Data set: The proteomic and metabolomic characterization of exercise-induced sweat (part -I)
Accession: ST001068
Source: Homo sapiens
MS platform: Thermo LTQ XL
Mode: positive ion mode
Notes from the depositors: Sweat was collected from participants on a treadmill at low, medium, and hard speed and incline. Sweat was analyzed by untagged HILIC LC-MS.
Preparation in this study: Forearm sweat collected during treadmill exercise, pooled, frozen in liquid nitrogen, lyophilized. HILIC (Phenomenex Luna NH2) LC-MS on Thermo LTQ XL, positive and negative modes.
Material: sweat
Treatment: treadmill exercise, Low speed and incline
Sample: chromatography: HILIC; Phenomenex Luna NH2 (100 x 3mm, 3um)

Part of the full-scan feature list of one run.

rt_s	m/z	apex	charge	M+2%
662	76.039	1.9e5	-	-
662	139.118	3.6e5	-	-
666	124.100	1.5e5	-	-
668	139.119	4.5e5	-	-
669	186.873	2.3e5	-	-
671	74.060	2.7e5	-	-
672	186.882	2.0e5	-	-
673	76.039	2.0e5	-	-
675	61.039	2.2e5	-	-
679	186.876	2.1e5	-	-
680	86.096	1.8e5	-	-
683	124.100	3.3e5	-	-
685	86.097	1.7e5	-	-
688	186.875	2.9e5	-	-
690	61.039	2.7e5	-	-
693	86.096	2.0e5	-	-
693	125.986	1.7e5	-	-
697	186.867	2.3e5	-	-
698	83.060	1.8e5	-	-
700	61.039	3.0e5	-	-
700	74.060	2.2e5	-	-
702	83.060	2.4e5	-	-
705	74.060	2.4e5	-	-
707	61.039	2.7e5	-	-
707	86.096	2.1e5	-	-
712	83.060	1.7e5	-	-
712	90.055	3.1e6	-	-
712	132.102	1.5e6	-	-
712	124.100	5.8e5	-	-
712	70.065	1.8e5	-	-
713	139.119	1.4e6	-	-
713	118.086	1.1e6	-	-
713	83.060	2.0e5	-	-
713	92.110	2.0e5	-	-
714	91.052	2.8e5	-	-
714	93.065	2.0e5	-	-
715	94.062	4.4e5	-	-
715	122.084	5.1e5	-	-
716	86.096	2.4e5	-	-
717	186.887	2.2e5	-	-
717	76.039	7.6e5	-	-
718	93.065	1.7e5	-	-
718	60.057	5.6e5	-	-
718	186.860	2.1e5	-	-
718	70.065	2.1e5	-	-
719	166.086	2.9e5	-	-
720	116.070	1.2e6	-	-
720	86.096	2.3e5	-	-
720	70.065	2.2e5	-	-
720	72.081	1.3e5	-	-
720	83.060	1.3e5	-	-
722	91.052	1.9e5	-	-
722	86.096	2.3e5	-	-
723	186.891	1.9e5	-	-
724	150.058	1.3e5	-	-
725	124.100	2.8e5	-	-
725	91.052	1.7e5	-	-
725	195.122	1.7e5	-	-
726	186.870	2.6e5	-	-
726	70.065	2.2e5	-	-
726	86.096	2.3e5	-	-
728	94.062	2.5e5	-	-
730	105.042	4.8e5	-	-
730	83.060	1.8e5	-	-
731	94.062	2.5e5	-	-
733	86.096	1.9e5	-	-
735	166.086	2.0e5	-	-
735	86.096	1.8e5	-	-
737	186.886	2.1e5	-	-
741	70.065	1.6e5	-	-
742	139.118	1.5e5	-	-
742	195.123	2.1e5	-	-
744	72.081	1.5e5	-	-
744	86.096	1.7e5	-	-
745	186.870	2.3e5	-	-
748	87.091	1.6e5	-	-
749	70.065	2.2e5	-	-
749	186.865	1.7e5	-	-
751	87.092	2.0e5	-	-
753	76.039	2.0e5	-	-
754	70.065	2.3e5	-	-
755	105.042	2.1e5	-	-
758	75.100	1.7e5	-	-
758	76.039	1.5e5	-	-
760	195.123	2.3e5	-	-
760	70.065	1.5e5	-	-
760	122.084	1.8e5	-	-
761	70.065	1.6e5	-	-
764	75.100	2.0e5	-	-
764	87.092	1.7e5	-	-
764	70.065	1.6e5	-	-
765	124.087	1.6e5	-	-
766	86.096	1.3e5	-	-
766	186.870	1.8e5	-	-
768	86.096	1.5e5	-	-
770	87.092	1.8e5	-	-
771	75.100	1.5e5	-	-
771	124.086	1.9e5	-	-
771	88.075	4.5e5	-	-
773	79.990	2.1e5	-	-
